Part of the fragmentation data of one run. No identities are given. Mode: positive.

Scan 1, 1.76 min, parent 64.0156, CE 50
57.329; 999

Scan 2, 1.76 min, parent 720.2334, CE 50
139.990; 251 | 154.183; 275 | 450.898; 275 | 497.144; 390 | 557.165; 763 | 616.178; 999

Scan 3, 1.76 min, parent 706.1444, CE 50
166.010; 531 | 290.261; 572 | 557.159; 999 | 616.169; 728 | 623.402; 539

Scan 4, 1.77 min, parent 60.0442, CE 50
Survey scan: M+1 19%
42.034; 12 | 43.018; 353 | 60.044; 999

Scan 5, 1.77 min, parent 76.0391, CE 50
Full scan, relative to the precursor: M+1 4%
44.354; 326 | 47.472; 311 | 64.551; 301 | 76.039; 999

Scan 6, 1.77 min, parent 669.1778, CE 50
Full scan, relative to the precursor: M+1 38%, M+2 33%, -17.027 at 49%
405.198; 258 | 498.151; 485 | 557.160; 493 | 616.175; 999

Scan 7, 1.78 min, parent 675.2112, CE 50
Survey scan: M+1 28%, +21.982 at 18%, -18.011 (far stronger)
95.076; 382 | 95.886; 390 | 103.984; 407 | 159.842; 424 | 328.164; 403 | 498.149; 849 | 503.866; 376 | 520.977; 406 | 558.154; 556 | 595.177; 421 |
617.183; 999

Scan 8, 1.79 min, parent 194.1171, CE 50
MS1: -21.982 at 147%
58.065; 473 | 107.049; 242 | 135.044; 999 | 194.118; 666

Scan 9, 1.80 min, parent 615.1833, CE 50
168.077; 20 | 466.102; 26 | 467.111; 48 | 470.135; 24 | 480.117; 29 | 481.125; 81 | 482.132; 148 | 483.130; 69 | 495.144; 81 | 496.150; 517 |
497.155; 732 | 498.150; 182 | 555.165; 49 | 556.005; 29 | 556.170; 733 | 557.161; 160 | 615.183; 999

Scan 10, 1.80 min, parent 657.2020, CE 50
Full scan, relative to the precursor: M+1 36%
86.095; 948 | 320.112; 912 | 356.093; 798 | 616.174; 999

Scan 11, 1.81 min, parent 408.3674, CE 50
58.335; 921 | 115.533; 903 | 137.572; 999 | 242.766; 890

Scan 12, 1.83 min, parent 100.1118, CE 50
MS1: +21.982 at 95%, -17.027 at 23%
40.994; 340 | 55.054; 659 | 77.960; 384 | 83.086; 550 | 100.112; 999

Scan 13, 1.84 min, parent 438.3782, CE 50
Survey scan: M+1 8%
61.853; 756 | 82.336; 575 | 89.060; 999 | 146.335; 559 | 177.283; 600 | 261.368; 531 | 324.355; 590

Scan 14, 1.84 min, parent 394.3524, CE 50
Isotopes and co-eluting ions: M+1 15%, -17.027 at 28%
89.060; 999 | 119.980; 739 | 209.055; 780

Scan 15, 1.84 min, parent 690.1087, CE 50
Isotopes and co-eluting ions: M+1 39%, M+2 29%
307.718; 319 | 497.138; 435 | 498.148; 815 | 557.168; 999 | 616.178; 817

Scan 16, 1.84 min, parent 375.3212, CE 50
52.472; 946 | 132.771; 879 | 220.698; 816 | 257.060; 857 | 259.987; 999

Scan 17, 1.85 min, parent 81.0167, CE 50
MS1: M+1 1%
42.034; 22 | 63.006; 101 | 64.014; 26 | 65.993; 178 | 81.017; 999

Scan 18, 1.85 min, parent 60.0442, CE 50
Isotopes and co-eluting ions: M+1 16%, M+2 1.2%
42.034; 11 | 43.018; 364 | 60.044; 999

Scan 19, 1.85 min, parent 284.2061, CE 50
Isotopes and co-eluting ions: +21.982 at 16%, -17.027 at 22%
66.330; 767 | 121.074; 999 | 124.873; 709

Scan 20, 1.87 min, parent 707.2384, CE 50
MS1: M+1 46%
117.039; 754 | 134.884; 752 | 393.288; 739 | 585.143; 798 | 617.180; 999

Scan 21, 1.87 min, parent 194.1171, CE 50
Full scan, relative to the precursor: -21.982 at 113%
58.065; 273 | 106.859; 143 | 107.049; 216 | 135.044; 999 | 194.118; 502

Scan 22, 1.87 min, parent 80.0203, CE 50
42.034; 233 | 62.014; 635 | 63.998; 851 | 64.997; 283 | 65.001; 558 | 80.020; 999

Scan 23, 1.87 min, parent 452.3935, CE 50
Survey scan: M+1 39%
73.278; 777 | 89.060; 940 | 94.288; 999 | 110.464; 823 | 137.726; 816 | 187.560; 783 | 342.157; 838

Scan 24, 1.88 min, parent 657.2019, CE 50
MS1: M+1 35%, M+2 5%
111.694; 874 | 128.060; 912 | 591.206; 999

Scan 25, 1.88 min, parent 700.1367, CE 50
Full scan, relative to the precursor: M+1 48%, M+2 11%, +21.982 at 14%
86.096; 787 | 264.277; 670 | 484.039; 763 | 497.149; 999

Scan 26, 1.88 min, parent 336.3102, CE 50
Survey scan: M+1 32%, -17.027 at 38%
52.070; 999 | 82.583; 904 | 84.465; 873 | 198.868; 888

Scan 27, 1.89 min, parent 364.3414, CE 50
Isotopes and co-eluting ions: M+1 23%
136.830; 896 | 156.200; 943 | 161.892; 942 | 226.957; 908 | 325.866; 999

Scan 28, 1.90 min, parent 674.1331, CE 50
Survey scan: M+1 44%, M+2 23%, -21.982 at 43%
497.142; 687 | 498.148; 890 | 521.140; 595 | 557.164; 951 | 608.290; 237 | 616.180; 999

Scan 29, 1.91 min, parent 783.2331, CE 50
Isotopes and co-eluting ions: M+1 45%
468.104; 29 | 482.121; 41 | 483.126; 112 | 496.136; 22 | 497.142; 364 | 498.149; 626 | 557.049; 23 | 557.162; 782 | 557.275; 25 | 616.175; 999 |
657.198; 25

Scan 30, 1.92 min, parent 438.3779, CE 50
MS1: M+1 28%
89.060; 999 | 153.504; 609 | 169.131; 621 | 293.433; 607 | 360.711; 559

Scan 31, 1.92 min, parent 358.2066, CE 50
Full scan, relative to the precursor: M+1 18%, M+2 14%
56.152; 893 | 58.341; 884 | 67.696; 913 | 74.596; 921 | 75.235; 935 | 89.060; 999 | 207.325; 985 | 285.152; 975 | 318.049; 963

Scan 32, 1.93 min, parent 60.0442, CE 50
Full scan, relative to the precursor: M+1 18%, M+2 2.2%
42.034; 11 | 43.018; 325 | 60.044; 999

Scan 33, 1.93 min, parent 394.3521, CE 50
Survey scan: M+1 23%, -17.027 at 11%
134.096; 999 | 147.037; 860 | 185.968; 874

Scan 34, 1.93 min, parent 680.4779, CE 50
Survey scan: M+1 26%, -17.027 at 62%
95.178; 999 | 119.537; 964 | 270.182; 914 | 664.920; 936

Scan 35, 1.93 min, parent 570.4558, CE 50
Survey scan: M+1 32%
89.060; 999 | 131.824; 516 | 467.078; 585 | 546.143; 536

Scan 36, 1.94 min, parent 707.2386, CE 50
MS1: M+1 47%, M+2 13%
93.099; 955 | 255.785; 937 | 293.720; 999 | 548.278; 998

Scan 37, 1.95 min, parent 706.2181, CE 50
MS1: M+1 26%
93.470; 385 | 547.969; 456 | 607.534; 419 | 616.172; 999

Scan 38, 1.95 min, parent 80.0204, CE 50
62.014; 669 | 63.998; 999 | 64.997; 514 | 65.001; 740 | 80.020; 883

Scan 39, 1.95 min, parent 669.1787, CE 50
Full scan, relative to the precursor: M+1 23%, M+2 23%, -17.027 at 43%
190.867; 603 | 497.144; 592 | 498.151; 999 | 526.512; 563 | 557.165; 714 | 616.176; 984

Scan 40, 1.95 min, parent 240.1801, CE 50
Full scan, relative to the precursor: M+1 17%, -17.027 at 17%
84.542; 955 | 105.262; 793 | 106.015; 794 | 166.116; 999 | 169.556; 786

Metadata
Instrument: Thermo Orbitrap Exploris 240
Run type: pooled QC
Sample: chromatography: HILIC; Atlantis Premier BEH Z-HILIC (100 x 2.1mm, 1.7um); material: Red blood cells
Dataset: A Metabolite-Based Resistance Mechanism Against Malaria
